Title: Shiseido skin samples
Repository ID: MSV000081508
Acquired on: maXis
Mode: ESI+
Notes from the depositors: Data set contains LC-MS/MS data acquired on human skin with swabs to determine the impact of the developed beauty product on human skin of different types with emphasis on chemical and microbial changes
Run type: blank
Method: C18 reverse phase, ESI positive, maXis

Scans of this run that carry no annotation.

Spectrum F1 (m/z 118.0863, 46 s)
<ms2>
  <pt Mz="99.1291" rel="4"/>
  <pt Mz="114.5364" rel="8"/>
  <pt Mz="118.0851" rel="100"/>
</ms2>

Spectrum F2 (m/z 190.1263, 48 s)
<ms2>
  <pt Mz="101.0599" rel="4"/>
  <pt Mz="111.0132" rel="5"/>
  <pt Mz="129.0534" rel="8"/>
  <pt Mz="134.0575" rel="4"/>
  <pt Mz="143.9935" rel="3"/>
  <pt Mz="144.9657" rel="4"/>
  <pt Mz="145.0195" rel="3"/>
  <pt Mz="149.0254" rel="10"/>
  <pt Mz="162.0077" rel="4"/>
  <pt Mz="167.0208" rel="4"/>
  <pt Mz="172.1142" rel="3"/>
  <pt Mz="173.1522" rel="6"/>
  <pt Mz="181.0458" rel="3"/>
  <pt Mz="190.1271" rel="100"/>
</ms2>

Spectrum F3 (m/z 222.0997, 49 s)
<ms2>
  <pt Mz="89.1163" rel="16"/>
  <pt Mz="100.9902" rel="14"/>
  <pt Mz="101.0623" rel="44"/>
  <pt Mz="137.0115" rel="13"/>
  <pt Mz="156.1349" rel="14"/>
  <pt Mz="159.0643" rel="16"/>
  <pt Mz="165.0168" rel="17"/>
  <pt Mz="168.0264" rel="14"/>
  <pt Mz="172.1174" rel="71"/>
  <pt Mz="177.0510" rel="17"/>
  <pt Mz="180.1392" rel="15"/>
  <pt Mz="202.9860" rel="14"/>
  <pt Mz="203.0580" rel="18"/>
  <pt Mz="222.0975" rel="100"/>
</ms2>

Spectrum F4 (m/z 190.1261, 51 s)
<ms2>
  <pt Mz="84.9586" rel="3"/>
  <pt Mz="100.9902" rel="3"/>
  <pt Mz="118.0644" rel="3"/>
  <pt Mz="129.0530" rel="9"/>
  <pt Mz="134.0668" rel="10"/>
  <pt Mz="134.9395" rel="4"/>
  <pt Mz="145.0192" rel="4"/>
  <pt Mz="145.1069" rel="3"/>
  <pt Mz="163.0275" rel="5"/>
  <pt Mz="172.1171" rel="3"/>
  <pt Mz="181.0447" rel="3"/>
  <pt Mz="182.1412" rel="4"/>
  <pt Mz="187.0210" rel="3"/>
  <pt Mz="190.1263" rel="100"/>
</ms2>

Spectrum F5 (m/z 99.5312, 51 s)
<ms2>
  <pt Mz="99.0396" rel="100"/>
</ms2>

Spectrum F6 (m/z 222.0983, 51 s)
<ms2>
  <pt Mz="87.0845" rel="10"/>
  <pt Mz="101.0601" rel="47"/>
  <pt Mz="102.9529" rel="9"/>
  <pt Mz="115.1090" rel="10"/>
  <pt Mz="116.0513" rel="24"/>
  <pt Mz="158.0579" rel="13"/>
  <pt Mz="166.0286" rel="16"/>
  <pt Mz="172.1146" rel="73"/>
  <pt Mz="180.1356" rel="14"/>
  <pt Mz="185.0022" rel="10"/>
  <pt Mz="197.0282" rel="15"/>
  <pt Mz="201.2480" rel="23"/>
  <pt Mz="204.0137" rel="17"/>
  <pt Mz="222.0976" rel="100"/>
</ms2>

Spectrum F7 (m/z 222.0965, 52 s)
<ms2>
  <pt Mz="100.0737" rel="24"/>
  <pt Mz="116.0514" rel="64"/>
  <pt Mz="172.1167" rel="65"/>
  <pt Mz="173.1193" rel="26"/>
  <pt Mz="177.0504" rel="48"/>
  <pt Mz="181.1475" rel="17"/>
  <pt Mz="187.1447" rel="31"/>
  <pt Mz="193.9848" rel="29"/>
  <pt Mz="203.0657" rel="31"/>
  <pt Mz="204.0184" rel="28"/>
  <pt Mz="205.1573" rel="18"/>
  <pt Mz="205.1957" rel="37"/>
  <pt Mz="209.0041" rel="11"/>
  <pt Mz="222.0973" rel="100"/>
</ms2>

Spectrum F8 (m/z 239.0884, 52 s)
<ms2>
  <pt Mz="119.0858" rel="11"/>
  <pt Mz="139.0349" rel="15"/>
  <pt Mz="172.1093" rel="21"/>
  <pt Mz="177.0965" rel="32"/>
  <pt Mz="180.1063" rel="32"/>
  <pt Mz="185.1457" rel="39"/>
  <pt Mz="187.0898" rel="29"/>
  <pt Mz="202.0536" rel="34"/>
  <pt Mz="205.1614" rel="7"/>
  <pt Mz="221.0714" rel="80"/>
  <pt Mz="222.1529" rel="40"/>
  <pt Mz="223.1684" rel="36"/>
  <pt Mz="239.0897" rel="100"/>
</ms2>

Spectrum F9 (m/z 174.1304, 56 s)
<ms2>
  <pt Mz="93.0702" rel="36"/>
  <pt Mz="101.0598" rel="47"/>
  <pt Mz="127.1110" rel="29"/>
  <pt Mz="140.0659" rel="40"/>
  <pt Mz="155.9751" rel="38"/>
  <pt Mz="156.9634" rel="21"/>
  <pt Mz="174.1279" rel="100"/>
</ms2>

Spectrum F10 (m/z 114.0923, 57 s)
<ms2>
  <pt Mz="97.0007" rel="18"/>
  <pt Mz="97.0762" rel="3"/>
  <pt Mz="102.5287" rel="18"/>
  <pt Mz="114.0911" rel="100"/>
</ms2>

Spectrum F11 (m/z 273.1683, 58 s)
<ms2>
  <pt Mz="116.0594" rel="14"/>
  <pt Mz="159.1641" rel="20"/>
  <pt Mz="181.0357" rel="18"/>
  <pt Mz="187.0320" rel="14"/>
  <pt Mz="191.1019" rel="18"/>
  <pt Mz="212.9240" rel="32"/>
  <pt Mz="213.9191" rel="14"/>
  <pt Mz="219.2142" rel="19"/>
  <pt Mz="251.0900" rel="29"/>
  <pt Mz="255.2367" rel="18"/>
  <pt Mz="256.1117" rel="13"/>
  <pt Mz="257.0089" rel="19"/>
  <pt Mz="271.1832" rel="14"/>
  <pt Mz="273.1692" rel="100"/>
</ms2>

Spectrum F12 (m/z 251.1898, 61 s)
<ms2>
  <pt Mz="101.0645" rel="95"/>
  <pt Mz="119.0922" rel="57"/>
  <pt Mz="137.0139" rel="60"/>
  <pt Mz="147.0260" rel="82"/>
  <pt Mz="163.9812" rel="83"/>
  <pt Mz="172.1142" rel="89"/>
  <pt Mz="191.1129" rel="56"/>
  <pt Mz="199.0486" rel="73"/>
  <pt Mz="209.0251" rel="65"/>
  <pt Mz="212.1122" rel="68"/>
  <pt Mz="216.9223" rel="55"/>
  <pt Mz="224.0054" rel="65"/>
  <pt Mz="234.9512" rel="100"/>
  <pt Mz="235.1599" rel="88"/>
</ms2>

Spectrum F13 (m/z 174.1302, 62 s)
<ms2>
  <pt Mz="97.0661" rel="12"/>
  <pt Mz="101.0593" rel="14"/>
  <pt Mz="111.0446" rel="4"/>
  <pt Mz="119.0832" rel="18"/>
  <pt Mz="151.0669" rel="19"/>
  <pt Mz="155.0027" rel="14"/>
  <pt Mz="155.0702" rel="13"/>
  <pt Mz="157.0887" rel="17"/>
  <pt Mz="157.1215" rel="8"/>
  <pt Mz="157.1566" rel="4"/>
  <pt Mz="157.1957" rel="2"/>
  <pt Mz="158.1236" rel="14"/>
  <pt Mz="174.1289" rel="100"/>
</ms2>

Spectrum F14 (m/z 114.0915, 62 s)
<ms2>
  <pt Mz="102.5291" rel="23"/>
  <pt Mz="114.0908" rel="100"/>
</ms2>

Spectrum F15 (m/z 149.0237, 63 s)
<ms2>
  <pt Mz="84.9585" rel="18"/>
  <pt Mz="91.0536" rel="23"/>
  <pt Mz="115.0787" rel="28"/>
  <pt Mz="121.0273" rel="24"/>
  <pt Mz="130.0080" rel="29"/>
  <pt Mz="131.0839" rel="22"/>
  <pt Mz="149.0235" rel="100"/>
</ms2>

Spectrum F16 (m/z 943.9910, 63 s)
<ms2>
  <pt Mz="115.0352" rel="8"/>
  <pt Mz="129.0523" rel="15"/>
  <pt Mz="131.0834" rel="11"/>
  <pt Mz="372.7793" rel="8"/>
  <pt Mz="515.7595" rel="10"/>
  <pt Mz="528.7108" rel="9"/>
  <pt Mz="745.2380" rel="8"/>
  <pt Mz="777.5739" rel="6"/>
  <pt Mz="796.9883" rel="4"/>
  <pt Mz="846.5672" rel="3"/>
  <pt Mz="849.0216" rel="5"/>
  <pt Mz="851.2343" rel="3"/>
  <pt Mz="889.6423" rel="5"/>
  <pt Mz="943.9916" rel="100"/>
</ms2>

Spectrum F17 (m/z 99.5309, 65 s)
<ms2>
  <pt Mz="79.0174" rel="25"/>
  <pt Mz="91.0233" rel="100"/>
</ms2>

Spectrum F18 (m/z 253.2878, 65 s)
<ms2>
  <pt Mz="101.0628" rel="39"/>
  <pt Mz="165.0332" rel="23"/>
  <pt Mz="174.0069" rel="21"/>
  <pt Mz="175.1291" rel="18"/>
  <pt Mz="177.0130" rel="19"/>
  <pt Mz="183.0147" rel="24"/>
  <pt Mz="193.0898" rel="26"/>
  <pt Mz="210.0282" rel="23"/>
  <pt Mz="212.9976" rel="27"/>
  <pt Mz="216.9401" rel="32"/>
  <pt Mz="234.9501" rel="100"/>
  <pt Mz="235.1569" rel="37"/>
  <pt Mz="235.2031" rel="18"/>
  <pt Mz="235.9516" rel="33"/>
</ms2>

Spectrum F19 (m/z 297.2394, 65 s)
<ms2>
  <pt Mz="149.0782" rel="36"/>
  <pt Mz="173.1265" rel="24"/>
  <pt Mz="191.0250" rel="18"/>
  <pt Mz="209.0305" rel="100"/>
  <pt Mz="213.0761" rel="22"/>
  <pt Mz="227.1516" rel="21"/>
  <pt Mz="230.9282" rel="26"/>
  <pt Mz="237.1542" rel="21"/>
  <pt Mz="241.1997" rel="26"/>
  <pt Mz="251.0860" rel="22"/>
  <pt Mz="261.1016" rel="19"/>
  <pt Mz="263.1699" rel="22"/>
  <pt Mz="268.9568" rel="19"/>
  <pt Mz="279.1693" rel="20"/>
</ms2>

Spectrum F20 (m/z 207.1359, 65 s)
<ms2>
  <pt Mz="97.9706" rel="41"/>
  <pt Mz="123.0798" rel="43"/>
  <pt Mz="152.9582" rel="40"/>
  <pt Mz="163.0271" rel="100"/>
  <pt Mz="167.1502" rel="45"/>
  <pt Mz="173.0090" rel="7"/>
  <pt Mz="191.0236" rel="67"/>
  <pt Mz="193.1232" rel="62"/>
</ms2>

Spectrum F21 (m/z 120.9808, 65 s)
<ms2>
  <pt Mz="79.0192" rel="20"/>
  <pt Mz="84.9581" rel="100"/>
  <pt Mz="120.9814" rel="59"/>
</ms2>

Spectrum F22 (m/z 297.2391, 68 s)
<ms2>
  <pt Mz="161.0119" rel="13"/>
  <pt Mz="191.0234" rel="16"/>
  <pt Mz="205.0181" rel="12"/>
  <pt Mz="205.0771" rel="11"/>
  <pt Mz="215.0995" rel="18"/>
  <pt Mz="237.1856" rel="16"/>
  <pt Mz="247.9365" rel="18"/>
  <pt Mz="251.0768" rel="18"/>
  <pt Mz="251.1284" rel="12"/>
  <pt Mz="261.0904" rel="17"/>
  <pt Mz="279.1141" rel="12"/>
  <pt Mz="279.1910" rel="22"/>
  <pt Mz="294.8939" rel="13"/>
  <pt Mz="297.2428" rel="100"/>
</ms2>

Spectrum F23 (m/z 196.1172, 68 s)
<ms2>
  <pt Mz="132.0008" rel="16"/>
  <pt Mz="161.0117" rel="9"/>
  <pt Mz="162.1086" rel="13"/>
  <pt Mz="163.0393" rel="100"/>
  <pt Mz="164.0384" rel="13"/>
  <pt Mz="172.7923" rel="3"/>
  <pt Mz="177.8984" rel="5"/>
  <pt Mz="177.9765" rel="9"/>
  <pt Mz="179.0893" rel="9"/>
  <pt Mz="179.1283" rel="8"/>
  <pt Mz="180.1308" rel="7"/>
</ms2>

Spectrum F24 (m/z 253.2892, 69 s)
<ms2>
  <pt Mz="85.1111" rel="16"/>
  <pt Mz="101.0665" rel="13"/>
  <pt Mz="123.1116" rel="11"/>
  <pt Mz="154.9450" rel="16"/>
  <pt Mz="168.9896" rel="19"/>
  <pt Mz="169.1928" rel="19"/>
  <pt Mz="176.1483" rel="19"/>
  <pt Mz="193.0291" rel="14"/>
  <pt Mz="209.1446" rel="17"/>
  <pt Mz="234.9514" rel="100"/>
  <pt Mz="235.9467" rel="25"/>
  <pt Mz="236.9603" rel="13"/>
  <pt Mz="237.2170" rel="14"/>
  <pt Mz="251.1296" rel="12"/>
</ms2>

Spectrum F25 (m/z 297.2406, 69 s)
<ms2>
  <pt Mz="101.0629" rel="14"/>
  <pt Mz="141.0397" rel="16"/>
  <pt Mz="147.1173" rel="17"/>
  <pt Mz="158.1512" rel="15"/>
  <pt Mz="188.1039" rel="11"/>
  <pt Mz="188.9713" rel="12"/>
  <pt Mz="205.0883" rel="16"/>
  <pt Mz="209.0393" rel="32"/>
  <pt Mz="234.1169" rel="11"/>
  <pt Mz="237.0626" rel="11"/>
  <pt Mz="256.8215" rel="16"/>
  <pt Mz="281.1549" rel="15"/>
  <pt Mz="295.2421" rel="11"/>
  <pt Mz="297.2407" rel="100"/>
</ms2>

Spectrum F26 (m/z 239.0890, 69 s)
<ms2>
  <pt Mz="158.1525" rel="28"/>
  <pt Mz="181.1587" rel="19"/>
  <pt Mz="193.0284" rel="15"/>
  <pt Mz="193.0473" rel="17"/>
  <pt Mz="195.1378" rel="6"/>
  <pt Mz="199.1502" rel="12"/>
  <pt Mz="212.1131" rel="4"/>
  <pt Mz="221.0173" rel="13"/>
  <pt Mz="221.0728" rel="19"/>
  <pt Mz="221.1111" rel="18"/>
  <pt Mz="221.2345" rel="17"/>
  <pt Mz="237.2223" rel="26"/>
  <pt Mz="239.0869" rel="100"/>
</ms2>

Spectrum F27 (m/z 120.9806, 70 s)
<ms2>
  <pt Mz="84.9600" rel="100"/>
  <pt Mz="102.9708" rel="24"/>
</ms2>

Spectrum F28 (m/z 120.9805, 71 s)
<ms2>
  <pt Mz="84.9587" rel="100"/>
  <pt Mz="102.9709" rel="91"/>
  <pt Mz="120.9779" rel="26"/>
</ms2>

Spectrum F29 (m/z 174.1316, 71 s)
<ms2>
  <pt Mz="90.0899" rel="30"/>
  <pt Mz="101.0636" rel="20"/>
  <pt Mz="118.0450" rel="13"/>
  <pt Mz="125.0324" rel="9"/>
  <pt Mz="131.0807" rel="29"/>
  <pt Mz="131.9695" rel="4"/>
  <pt Mz="134.9837" rel="19"/>
  <pt Mz="135.1172" rel="22"/>
  <pt Mz="138.9627" rel="26"/>
  <pt Mz="150.0092" rel="21"/>
  <pt Mz="151.0193" rel="11"/>
  <pt Mz="157.1215" rel="15"/>
  <pt Mz="174.1331" rel="100"/>
</ms2>

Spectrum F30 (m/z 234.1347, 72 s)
<ms2>
  <pt Mz="101.0614" rel="16"/>
  <pt Mz="115.0719" rel="28"/>
  <pt Mz="124.9906" rel="25"/>
  <pt Mz="129.0561" rel="22"/>
  <pt Mz="131.0960" rel="22"/>
  <pt Mz="152.9588" rel="29"/>
  <pt Mz="183.2091" rel="6"/>
  <pt Mz="184.0687" rel="3"/>
  <pt Mz="193.0027" rel="23"/>
  <pt Mz="207.0509" rel="23"/>
  <pt Mz="213.0010" rel="15"/>
  <pt Mz="217.1034" rel="100"/>
  <pt Mz="217.1937" rel="14"/>
</ms2>
